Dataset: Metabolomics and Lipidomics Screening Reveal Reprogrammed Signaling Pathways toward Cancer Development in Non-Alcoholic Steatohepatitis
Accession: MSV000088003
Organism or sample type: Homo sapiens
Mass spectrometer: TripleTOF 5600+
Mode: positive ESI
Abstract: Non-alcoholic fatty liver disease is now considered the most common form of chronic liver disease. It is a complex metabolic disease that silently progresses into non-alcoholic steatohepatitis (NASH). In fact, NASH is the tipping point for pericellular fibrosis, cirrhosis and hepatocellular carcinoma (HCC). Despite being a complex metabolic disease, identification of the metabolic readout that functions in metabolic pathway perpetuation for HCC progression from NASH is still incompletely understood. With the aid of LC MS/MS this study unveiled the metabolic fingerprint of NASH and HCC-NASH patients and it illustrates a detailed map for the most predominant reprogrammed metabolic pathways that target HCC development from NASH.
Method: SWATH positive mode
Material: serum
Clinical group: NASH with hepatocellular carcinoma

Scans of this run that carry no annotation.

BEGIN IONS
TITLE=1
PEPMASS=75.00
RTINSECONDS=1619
51.0221 1
53.0011 3
53.0375 2
55.0534 3
56.0479 3
57.0535 2
58.0276 1
58.0649 6
59.0585 57
60.0434 4
60.0581 1
60.0793 6
61.0380 4
65.0384 1
67.0531 2
69.0434 100
70.0471 6
70.0637 13
71.0633 4
72.0792 4
END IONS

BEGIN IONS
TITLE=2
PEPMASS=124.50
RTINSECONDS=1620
55.0530 3
58.0639 85
59.0709 29
60.0798 5
65.0374 6
70.0637 12
71.0650 3
72.0795 7
80.0482 6
81.0544 4
84.0806 10
86.0623 6
93.0502 3
100.1104 5
104.1039 4
107.0578 5
108.0682 8
109.0739 9
110.0937 4
111.0884 5
113.0720 3
114.0642 13
118.0844 100
119.0338 5
119.0858 12
121.0272 4
121.0838 5
122.0848 10
END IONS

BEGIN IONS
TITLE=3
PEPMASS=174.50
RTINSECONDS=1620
58.0647 13
59.0593 13
60.0797 12
70.0635 12
91.0542 19
103.0384 19
105.0688 13
107.0487 17
112.8941 11
118.0860 30
119.0576 12
120.0801 26
121.0756 23
130.0619 14
133.0719 18
134.0945 12
135.0447 31
135.0905 42
149.0220 21
157.0973 19
158.0974 12
158.1534 25
160.0954 22
162.1116 100
163.1173 22
166.0802 13
170.0862 11
171.1140 18
END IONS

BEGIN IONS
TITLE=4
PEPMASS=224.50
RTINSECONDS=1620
77.0386 19
79.0534 22
81.0698 28
91.0541 30
93.0711 46
96.9214 23
112.8946 44
114.8924 27
118.0865 22
119.0485 21
121.1021 23
129.0675 21
135.1176 19
144.1024 100
145.1010 32
146.0592 45
149.0234 53
159.0636 28
165.0555 46
188.0715 48
202.1822 31
205.1591 84
206.1615 22
207.1718 26
215.1674 22
219.1734 18
220.1793 53
222.1162 36
END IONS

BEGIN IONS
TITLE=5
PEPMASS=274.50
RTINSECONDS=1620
55.0533 5
57.0692 6
67.0532 14
69.0692 4
81.0683 18
83.0848 5
93.0678 6
95.0837 14
97.0987 4
107.0844 5
109.0996 8
112.8942 7
114.8916 4
119.0842 4
121.0267 4
121.0992 6
123.1159 6
133.0983 5
135.1143 7
137.1310 5
149.0220 100
150.0258 12
173.1308 4
205.0848 7
245.2266 6
251.1985 7
261.2208 4
263.2349 11
END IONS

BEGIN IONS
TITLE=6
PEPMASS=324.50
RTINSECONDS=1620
69.0689 12
95.0833 11
98.9824 11
112.8940 100
114.8924 48
121.1008 10
137.1270 10
161.1308 11
165.1256 11
197.9271 9
212.8404 9
247.1391 12
263.2389 16
273.2163 13
277.2200 10
279.2268 27
281.2451 46
282.2527 17
291.2299 11
297.1521 12
301.1332 22
304.2953 10
305.1717 13
307.2576 12
311.2138 13
312.2416 10
319.1343 13
321.2099 18
END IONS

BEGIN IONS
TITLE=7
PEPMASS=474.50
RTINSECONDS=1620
112.8944 37
341.0143 63
413.3357 45
415.3571 85
417.3710 31
429.0860 42
431.3594 37
433.3679 100
434.3665 30
439.3527 39
441.3723 79
443.3839 77
445.1192 54
445.3809 38
449.3620 36
451.3815 31
457.3674 79
459.3788 94
460.3892 34
461.3784 90
463.3737 61
464.2773 46
465.3577 42
467.3618 41
469.3938 63
470.4030 43
471.3436 31
471.4138 49
END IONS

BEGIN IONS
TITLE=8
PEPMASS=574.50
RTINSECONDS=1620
277.2149 16
279.2295 42
389.3397 11
391.3534 12
403.3542 34
405.3692 14
521.4259 12
529.4229 12
533.4521 15
539.4423 17
541.4553 17
547.4332 15
550.6247 11
551.4615 12
553.4266 11
555.4399 18
557.4526 100
558.4578 43
559.4650 95
560.4710 45
561.4800 37
562.4850 16
563.4210 40
564.4265 17
567.4586 14
569.4146 43
570.4202 22
571.4290 19
END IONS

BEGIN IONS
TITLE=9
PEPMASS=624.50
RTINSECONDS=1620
151.0740 12
279.2302 21
281.2442 13
417.3695 28
418.3740 9
431.3860 10
557.4498 9
559.4672 13
575.4644 17
577.4786 25
578.4834 12
593.4738 11
595.4886 13
601.4842 12
603.4043 12
605.4131 14
607.4308 15
609.4489 11
610.4295 21
611.4241 18
613.4221 45
614.4238 19
615.4466 81
616.4554 32
617.4675 100
618.4726 40
619.4843 53
620.4887 18
END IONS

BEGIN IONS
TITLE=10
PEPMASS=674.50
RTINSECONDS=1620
59.0596 35
184.0730 100
619.4193 16
650.4568 26
651.3661 19
651.4988 63
652.4608 33
652.5215 19
653.4620 62
653.5393 33
654.3486 15
654.4144 16
654.5292 49
655.4272 64
655.5548 26
656.4314 30
657.4403 56
658.4512 30
659.4609 27
661.4492 28
662.4946 15
663.4569 39
664.4566 24
666.4719 15
667.3666 16
669.3376 46
671.4284 30
672.4221 17
END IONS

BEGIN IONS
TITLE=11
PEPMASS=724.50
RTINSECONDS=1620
140.0677 13
184.0731 100
185.0767 13
683.5533 5
701.5567 87
702.5621 48
703.5701 29
704.5197 5
704.5763 9
705.5583 13
706.5260 8
708.5480 7
709.3812 7
709.5167 5
710.5506 5
711.5047 6
713.5160 5
714.5202 8
715.3427 8
715.5601 9
716.4969 8
717.3586 6
717.5516 11
718.5468 10
719.5665 19
720.5555 13
721.5392 12
722.5150 5
END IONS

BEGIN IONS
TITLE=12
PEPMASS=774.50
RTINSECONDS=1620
184.0717 47
185.0747 11
521.4551 2
737.4449 2
751.6133 8
752.5209 3
752.6091 3
753.5620 3
754.5374 5
755.5409 7
756.5480 16
757.5953 13
758.5675 100
759.5705 53
760.5786 23
761.5792 11
762.5776 4
763.5457 5
764.5491 4
765.5452 7
766.5514 4
766.6678 3
767.5336 6
768.5453 5
769.5580 4
770.5377 6
771.5376 6
772.5416 6
END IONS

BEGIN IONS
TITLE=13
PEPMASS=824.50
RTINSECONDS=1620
184.0726 42
549.4821 12
568.5254 9
575.5041 26
576.5047 11
800.5743 10
801.5927 17
802.5793 21
803.5742 16
804.5530 28
805.5593 22
806.5690 100
807.5698 61
808.5789 56
809.5797 30
810.5758 15
811.5747 9
812.5661 10
813.6205 10
814.5546 21
815.5784 15
816.5745 29
817.5828 20
818.5905 11
819.5770 15
820.5240 32
821.5326 19
822.5226 11
END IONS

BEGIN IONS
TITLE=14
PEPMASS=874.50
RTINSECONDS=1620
518.4929 31
520.5112 54
521.5076 21
575.5003 87
576.5045 38
577.5123 28
599.5011 57
600.5051 22
601.5194 76
602.5220 30
603.5327 100
604.5400 43
627.5323 37
842.5956 32
844.6097 68
845.6199 30
855.5624 28
856.5695 34
857.5269 51
858.5550 43
859.5284 35
860.6025 50
861.5781 49
862.6203 71
863.6052 54
864.5790 38
872.5305 24
874.5087 32
END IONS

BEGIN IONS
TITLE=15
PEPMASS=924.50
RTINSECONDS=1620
623.4999 11
624.5035 16
625.5131 31
626.5179 11
627.5312 100
628.5347 43
629.5482 49
630.5422 16
651.5343 22
887.5580 26
888.5562 13
889.5782 15
900.5739 45
901.5597 60
902.5621 54
903.5407 30
904.5602 30
905.5402 29
907.5488 31
908.5584 17
909.5437 56
910.5508 26
911.5581 33
912.5605 26
913.6407 14
914.5603 10
921.5061 21
922.4766 11
END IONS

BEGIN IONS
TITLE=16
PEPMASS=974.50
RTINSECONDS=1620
492.4720 50
950.5811 70
951.5074 45
951.6099 60
952.6393 83
953.5892 53
955.4899 52
956.4496 57
956.6140 46
957.5510 38
957.6703 44
958.6658 42
959.1386 50
959.5652 44
959.6804 44
960.5473 67
962.5363 44
962.6791 55
963.4888 52
964.6353 44
965.4833 52
966.6025 50
968.6152 100
969.5964 75
971.6624 60
972.5885 46
972.6721 47
972.7439 39
END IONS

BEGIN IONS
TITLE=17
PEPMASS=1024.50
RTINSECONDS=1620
518.4904 27
519.4980 10
520.5033 36
521.5058 15
536.5004 10
538.5146 9
844.6029 10
1001.7081 8
1002.6793 8
1004.6483 72
1005.1301 7
1005.6629 39
1006.6624 100
1007.6646 66
1008.6580 34
1009.6643 9
1010.1273 7
1012.6436 8
1013.5777 9
1014.6281 7
1015.5494 8
1016.5725 8
1017.6033 9
1018.6180 15
1019.6207 11
1020.6381 13
1021.6474 8
1022.6646 50
END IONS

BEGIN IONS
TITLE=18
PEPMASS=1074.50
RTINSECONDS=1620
1050.6068 7
1051.6414 10
1052.6964 7
1054.6272 14
1055.1510 6
1055.3523 6
1055.6537 10
1056.6477 14
1058.6635 19
1060.6040 47
1061.6174 36
1061.7417 6
1062.6223 100
1063.6211 58
1064.6276 26
1065.6281 16
1066.1100 7
1066.6458 17
1067.6404 19
1068.1910 7
1068.6180 15
1069.1028 8
1069.6772 9
1070.6908 9
1071.4126 6
1071.6304 6
1071.7400 6
1072.6624 15
END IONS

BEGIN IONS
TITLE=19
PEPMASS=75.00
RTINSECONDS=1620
51.0214 3
53.0363 1
55.0537 6
56.0465 2
57.0558 3
58.0311 3
58.0639 13
58.8808 2
59.0591 100
60.0550 17
60.7605 2
61.0356 4
65.0406 2
69.0429 70
70.0418 1
70.0636 9
71.0692 5
72.0794 8
END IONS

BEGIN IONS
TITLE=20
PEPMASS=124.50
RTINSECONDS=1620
55.0550 5
56.0500 4
57.0655 3
58.0290 3
58.0656 90
59.0727 32
65.0394 5
70.0663 12
72.0813 8
79.0541 3
80.0512 7
81.0539 3
82.0643 3
84.0809 9
91.0561 3
93.0578 4
96.0802 4
100.1123 4
104.1065 4
107.0641 5
108.0737 4
109.0765 3
114.0700 3
118.0868 100
119.0893 9
120.0856 3
121.0889 6
122.0919 8
END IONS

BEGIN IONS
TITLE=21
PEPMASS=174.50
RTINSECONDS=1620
58.0652 10
59.0689 7
60.0806 9
70.0645 7
85.0286 12
93.0615 6
102.0918 10
103.0390 19
107.0500 11
118.0865 38
119.0532 6
119.0881 6
120.0820 12
121.0780 8
133.0673 6
135.0459 33
135.0934 14
149.0262 7
156.0445 15
157.0974 14
158.1550 7
160.0992 11
161.1009 6
162.1141 100
163.1169 16
164.1207 6
166.0851 9
171.1148 8
END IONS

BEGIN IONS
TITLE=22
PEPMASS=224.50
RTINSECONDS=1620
58.0656 24
67.0541 30
77.0381 30
79.0539 32
81.0696 22
91.0547 36
93.0697 68
112.8950 20
119.0475 20
121.0655 38
133.0995 24
143.0767 18
144.1006 75
145.1003 26
146.0616 18
149.0221 61
159.0657 24
165.0531 100
177.1242 31
188.0693 28
205.1568 80
206.1606 23
207.1713 21
211.1119 24
217.1033 35
219.1692 21
220.1812 36
222.1122 47
END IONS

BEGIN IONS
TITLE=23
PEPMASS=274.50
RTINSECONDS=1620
57.0689 5
67.0529 7
79.0524 3
81.0678 10
95.0824 7
104.1041 3
109.0977 4
112.8940 3
121.0253 4
121.0980 3
123.1157 3
131.0830 3
133.0979 3
135.1155 3
137.1297 3
140.0639 3
147.1133 3
149.0211 100
150.0253 12
205.0834 10
245.2246 4
251.1977 8
252.1527 3
256.3002 3
258.1091 6
259.2047 3
263.2337 5
270.2765 4
END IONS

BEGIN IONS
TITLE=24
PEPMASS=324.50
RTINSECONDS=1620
96.9212 42
112.8932 100
114.8898 50
153.0651 34
162.0631 36
171.1029 34
196.8607 33
199.1684 37
212.8348 36
263.2401 57
279.2337 79
281.2427 92
282.2424 33
291.2352 33
297.1575 33
297.2376 50
301.1351 54
301.2747 30
303.1409 41
305.1550 60
307.1977 34
311.1600 34
313.2807 31
313.3556 38
315.2574 35
319.1793 37
321.1345 35
321.2343 33
END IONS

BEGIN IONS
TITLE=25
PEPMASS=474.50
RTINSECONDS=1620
251.1976 25
341.0168 66
415.3570 36
417.3711 27
429.0833 62
433.3607 74
434.3782 29
439.3574 42
441.3651 48
443.3878 47
445.1229 87
446.1204 29
447.1143 33
449.3620 28
453.2049 29
453.3709 25
457.3728 28
459.1721 35
459.3812 62
460.3810 26
461.3874 100
463.3790 52
464.2764 45
465.3614 45
467.3725 29
469.3931 58
471.3384 38
472.3021 25
END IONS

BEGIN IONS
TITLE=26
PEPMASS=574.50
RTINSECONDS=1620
277.2162 13
279.2310 37
403.3549 49
404.3619 15
405.3704 14
521.4290 12
523.4387 14
529.4212 17
531.4380 12
533.4521 16
539.4423 18
541.4578 19
547.4352 24
550.6259 15
551.4658 13
553.4517 14
555.4401 17
557.4535 97
558.4583 45
559.4691 100
560.4742 44
561.4846 42
562.4888 16
563.4232 33
565.4304 15
569.4250 50
570.4292 25
571.4288 22
END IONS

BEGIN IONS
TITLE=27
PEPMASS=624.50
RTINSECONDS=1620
151.0740 38
279.2320 34
417.3714 87
418.3753 34
431.3886 31
559.4698 20
575.4666 33
577.4852 42
578.4874 22
593.4763 27
595.4910 23
601.3744 29
601.5078 27
603.5339 31
605.4204 22
607.4288 23
609.4513 26
610.1799 26
610.4309 62
611.4299 41
613.4214 47
614.4333 19
615.4477 88
616.4605 41
617.4705 100
618.4768 43
619.4823 58
620.4875 29
END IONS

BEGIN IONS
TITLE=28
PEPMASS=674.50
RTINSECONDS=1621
184.0736 100
429.0901 25
650.4751 20
651.3909 44
651.5236 18
653.3457 50
653.4202 91
654.3547 30
654.4344 28
654.5377 19
655.3077 17
655.4203 60
656.4474 30
657.4516 51
658.4611 34
659.4735 51
661.4252 24
661.5075 20
663.4415 23
664.4478 20
665.5442 17
666.0980 22
666.4884 22
667.3546 18
667.4698 20
668.3653 19
669.3279 38
671.4393 38
END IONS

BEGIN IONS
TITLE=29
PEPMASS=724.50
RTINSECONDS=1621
184.0726 100
185.0775 8
661.3302 6
682.4891 7
701.4080 12
701.5579 90
702.5594 50
703.5541 31
704.5716 14
705.5552 16
707.5391 8
709.5075 8
710.4448 10
711.3660 10
711.5176 11
712.4811 7
712.5736 8
713.5298 9
714.4352 8
716.5413 11
717.3787 9
717.5243 8
718.5766 9
719.5557 18
720.5530 9
721.5113 10
721.5637 6
722.4992 10
END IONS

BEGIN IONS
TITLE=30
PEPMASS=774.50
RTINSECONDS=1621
184.0727 63
185.0760 5
521.4473 5
623.3434 5
754.5461 5
755.5487 8
756.5493 14
757.5412 8
757.6168 10
758.2186 5
758.5685 100
759.2392 5
759.5720 47
760.5839 16
761.5895 5
762.6231 4
763.3968 4
763.4961 4
763.5933 5
764.3036 4
764.5385 5
765.5477 5
766.7204 4
768.5294 5
770.5319 6
772.5414 6
END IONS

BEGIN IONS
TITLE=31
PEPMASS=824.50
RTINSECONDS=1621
184.0706 39
549.4795 34
550.5015 14
568.5234 32
575.4995 50
576.5021 32
577.5120 21
801.5894 23
802.5779 34
803.6215 15
804.5462 31
805.5455 45
806.5678 100
807.5682 56
808.5758 60
809.5718 22
810.5208 15
812.5570 15
813.6311 24
814.5606 32
816.4661 16
816.5763 30
817.5930 26
818.5067 15
818.5965 19
820.5251 38
821.5286 35
822.5266 19
END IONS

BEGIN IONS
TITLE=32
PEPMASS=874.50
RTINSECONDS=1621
518.4921 23
520.5071 38
575.5061 91
576.5078 44
577.5182 28
599.5029 56
600.5077 25
601.5177 74
602.5209 36
603.5345 100
604.5353 46
623.5106 21
627.5358 28
835.5408 20
842.5958 25
844.6177 36
845.6211 25
855.5355 19
857.5169 44
858.5200 35
859.5251 36
860.5362 20
860.6053 27
861.5543 41
862.6140 52
863.6172 34
864.5480 24
872.5544 24
END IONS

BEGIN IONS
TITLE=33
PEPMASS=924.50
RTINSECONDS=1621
623.4949 15
625.5209 21
626.5219 13
627.5344 100
628.5366 33
629.5489 48
630.5530 20
887.5627 33
889.5875 16
900.5773 26
901.5463 62
902.5317 26
903.5463 22
904.5842 25
905.5442 28
906.2569 12
906.6249 12
907.5311 39
908.5410 20
909.5438 75
910.5512 26
911.5550 47
914.5212 19
915.5374 13
916.5532 15
917.5660 13
920.4750 11
921.5779 12
END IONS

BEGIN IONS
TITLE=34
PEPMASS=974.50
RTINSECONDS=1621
950.5770 64
951.5739 100
951.9388 57
952.5982 75
952.7372 57
953.2393 50
953.5500 41
954.7047 49
955.5437 57
956.0229 43
956.5834 84
957.1396 44
959.6042 61
959.7613 55
960.5656 63
961.3113 52
962.6036 68
963.5879 42
964.6606 55
965.5839 48
966.5677 60
968.6182 48
969.2007 46
970.5809 55
971.5498 78
972.5504 57
972.7727 40
END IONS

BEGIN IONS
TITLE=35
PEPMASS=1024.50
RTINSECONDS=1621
518.4912 31
520.5042 35
521.5021 21
993.7437 16
1000.6154 18
1001.5252 15
1002.3636 17
1003.3320 16
1003.5950 15
1004.6415 52
1005.6262 36
1006.6550 100
1007.6656 36
1008.5875 23
1009.0955 24
1009.2364 15
1009.4941 18
1011.6356 29
1011.9110 16
1012.5924 18
1013.1878 14
1016.4470 19
1017.2343 15
1017.5975 17
1018.5889 23
1019.6288 22
1020.6382 25
1022.6569 84
END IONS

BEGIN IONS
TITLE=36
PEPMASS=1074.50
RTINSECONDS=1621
1049.2562 27
1050.6915 30
1051.7552 30
1052.6465 36
1054.0836 29
1054.4293 32
1054.6182 48
1055.6045 51
1057.3878 30
1058.7405 36
1059.4254 29
1060.6208 100
1061.6133 82
1062.6432 90
1063.6279 76
1064.2617 37
1064.6171 54
1065.6256 47
1066.6385 34
1066.9033 28
1067.6343 29
1069.2333 34
1069.4766 28
1069.5878 34
1070.6665 47
1071.0258 35
1071.2947 35
1072.5930 31
END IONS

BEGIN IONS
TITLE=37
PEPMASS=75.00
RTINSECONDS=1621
50.0119 2
51.0219 5
53.0361 3
54.0305 4
55.0138 1
55.0543 3
56.0525 2
57.0620 5
58.0642 9
59.0592 100
60.0537 12
60.0759 1
61.0369 7
63.9925 1
67.0397 8
69.0431 60
70.0438 2
70.0634 6
72.0440 3
72.0785 6
73.0762 3
END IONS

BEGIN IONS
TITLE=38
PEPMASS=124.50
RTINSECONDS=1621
55.0555 2
56.0494 3
57.0724 2
58.0652 80
59.0729 29
60.0793 5
65.0396 6
67.0476 2
68.0484 2
70.0651 10
72.0808 4
73.0663 3
80.0508 4
81.0598 2
84.0445 3
84.0809 6
93.0547 2
96.0781 2
104.1094 2
107.0615 3
108.0736 4
114.0659 4
116.0697 3
117.0713 2
118.0869 100
119.0893 9
121.0999 2
122.0903 5
END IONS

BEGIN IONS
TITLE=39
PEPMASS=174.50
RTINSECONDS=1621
58.0646 7
59.0630 5
60.0804 13
70.0642 4
73.0663 3
85.0280 9
91.0544 7
102.0914 4
103.0395 15
107.0476 8
118.0862 21
120.0812 9
121.0819 4
130.0861 4
133.0675 4
134.0960 3
135.0429 22
135.0924 7
144.0775 4
149.0244 5
156.0414 7
157.0974 8
158.1527 6
160.1016 5
161.0987 4
162.1129 100
163.0442 4
163.1179 13
END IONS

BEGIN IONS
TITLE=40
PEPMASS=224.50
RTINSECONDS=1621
58.0651 13
77.0381 31
79.0535 24
90.9765 12
91.0545 43
93.0701 53
103.0530 11
118.0699 13
119.0486 19
121.0640 32
144.1005 35
145.0988 17
149.0229 42
159.0650 13
164.9205 12
165.0543 100
166.0564 10
178.1211 11
179.1142 11
188.0688 20
202.1761 15
203.0584 14
203.1386 14
205.1596 47
206.1608 11
219.1732 13
220.1830 24
222.1134 24
END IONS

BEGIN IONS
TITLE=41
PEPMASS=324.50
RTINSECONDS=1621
96.9183 26
98.9823 30
106.9477 23
111.1144 27
112.8948 71
114.8930 33
122.9255 36
131.0642 23
151.0914 24
165.0804 37
179.0870 35
180.8918 33
196.8703 31
197.9292 53
199.1656 62
200.1702 25
203.0598 22
242.9200 41
265.0682 32
297.2033 53
301.1389 77
305.1599 33
311.1928 47
312.3627 29
313.2633 35
317.1083 100
317.1758 31
321.1304 61
END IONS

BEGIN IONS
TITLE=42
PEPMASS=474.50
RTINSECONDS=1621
147.0637 21
207.0333 21
221.0839 32
295.1016 21
341.0204 100
342.0169 32
343.0174 25
369.1217 30
415.3536 29
417.3784 23
429.0904 56
430.0872 30
433.3638 30
441.3734 35
442.3739 20
443.3941 20
445.1172 87
446.1194 35
447.1175 29
453.2175 26
454.2880 21
459.3828 25
461.3969 24
462.1479 21
462.4009 22
464.2794 23
465.2720 34
471.3335 32
END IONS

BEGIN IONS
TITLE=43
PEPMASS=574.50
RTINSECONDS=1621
279.2325 41
369.3466 12
403.3569 34
405.3721 13
533.4532 14
539.4440 15
541.4607 18
547.4391 13
550.6246 23
551.4561 14
551.6286 12
553.4460 21
554.4491 12
555.4427 14
557.3671 13
557.4570 75
558.4601 33
559.4692 93
560.4734 34
561.4019 16
561.4843 41
562.4819 14
563.4248 30
564.4408 12
565.4264 14
569.4295 100
570.4357 43
571.4294 27
END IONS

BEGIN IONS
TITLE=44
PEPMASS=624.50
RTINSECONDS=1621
151.0748 27
355.0676 29
417.3694 54
418.3715 21
431.3876 28
557.3838 17
577.4794 20
601.3715 25
601.5010 38
603.4441 24
603.5278 39
604.5155 17
605.4814 25
607.3881 27
609.4432 37
610.1819 49
610.4276 65
611.1830 36
611.4409 30
612.1785 26
613.4216 59
614.4321 15
615.4521 90
616.4510 56
617.4747 100
618.4761 50
619.4889 60
620.4949 23
END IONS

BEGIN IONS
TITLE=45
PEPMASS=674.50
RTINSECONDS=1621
184.0736 99
341.0186 54
429.0891 34
623.3668 35
635.3795 35
639.3420 35
651.3943 53
651.5370 36
653.3600 100
653.4234 48
654.3417 66
654.4260 59
655.3248 48
655.4406 70
656.3789 40
657.4589 81
658.2419 33
658.4039 46
658.4938 41
659.4958 85
660.5142 37
661.4464 85
662.4489 51
663.4627 75
664.4746 69
667.0989 39
667.3505 33
669.3160 59
END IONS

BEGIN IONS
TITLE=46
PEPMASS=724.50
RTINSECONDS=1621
184.0726 100
654.4516 13
659.4083 14
666.4611 13
696.4838 19
701.4030 30
701.5522 69
702.4367 12
702.5632 54
703.5748 29
704.5682 20
705.5156 13
705.5718 18
707.3215 14
708.3834 16
709.5376 21
710.6048 12
711.2902 17
711.4947 20
712.5134 17
713.3347 29
715.3257 14
717.3572 21
718.3726 12
719.5754 25
720.5786 12
721.4493 15
721.5254 19
END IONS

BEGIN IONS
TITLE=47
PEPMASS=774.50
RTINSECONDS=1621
184.0734 53
521.4582 6
699.3519 6
751.6327 6
755.6026 6
756.4917 7
756.5665 7
757.3479 6
757.5620 10
758.2186 16
758.5694 100
759.2349 9
759.4908 6
759.5759 42
760.2322 10
760.4685 6
760.5684 19
761.2300 8
761.5637 12
762.5808 6
763.5688 9
764.3578 6
765.5103 6
766.5386 9
768.5206 6
770.5042 6
771.4854 6
774.5071 11
END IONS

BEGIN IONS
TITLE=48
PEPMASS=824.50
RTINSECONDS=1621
184.0705 38
549.4948 24
568.5236 25
575.4977 22
802.5734 49
804.5482 34
805.2809 19
805.5592 24
806.5664 100
807.5562 51
808.5786 35
809.5754 22
810.5613 23
812.5441 18
813.6262 61
814.5449 19
814.6351 27
815.6115 18
816.4283 21
816.5789 35
817.6133 29
818.5256 32
819.6284 23
820.5181 60
821.3807 19
821.5259 36
821.6316 21
822.5129 24
END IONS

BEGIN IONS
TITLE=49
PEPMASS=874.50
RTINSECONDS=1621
283.0222 22
520.5058 24
521.5183 23
575.5026 98
576.5076 34
577.5031 41
597.4817 26
599.5023 42
601.5084 72
603.5350 100
604.5450 37
623.5042 22
842.5846 20
844.6195 36
850.5523 22
853.5048 28
856.5905 32
857.5164 64
858.5162 58
859.5375 57
860.5650 58
861.6060 36
862.6129 35
863.5427 28
863.6006 21
865.6497 30
870.6875 27
872.5450 40
END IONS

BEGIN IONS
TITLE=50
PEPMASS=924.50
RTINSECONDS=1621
627.5232 100
628.5450 32
629.5422 32
630.5577 25
885.5602 21
900.5909 36
901.5347 51
902.5528 43
903.5193 23
904.1799 24
905.5209 22
906.5125 29
907.2584 26
907.5507 40
908.5445 61
909.3815 21
909.5450 45
910.5722 55
911.5410 39
912.5555 22
912.7788 23
914.7269 25
915.5067 26
917.5430 33
918.2590 39
920.5556 22
921.4784 23
922.5395 29
END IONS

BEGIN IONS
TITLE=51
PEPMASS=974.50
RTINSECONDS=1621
943.2516 44
951.4971 51
951.9387 45
952.5710 45
952.7214 43
953.5661 53
955.5710 58
957.1576 50
957.5579 67
958.6002 51
959.4512 43
959.5581 50
960.4378 43
961.8749 48
962.5892 72
963.5928 47
965.0910 68
965.6209 58
966.8865 51
967.0718 61
967.4230 100
967.5682 47
968.4966 50
968.6501 56
968.9182 45
969.6034 65
970.6781 50
971.5652 87
END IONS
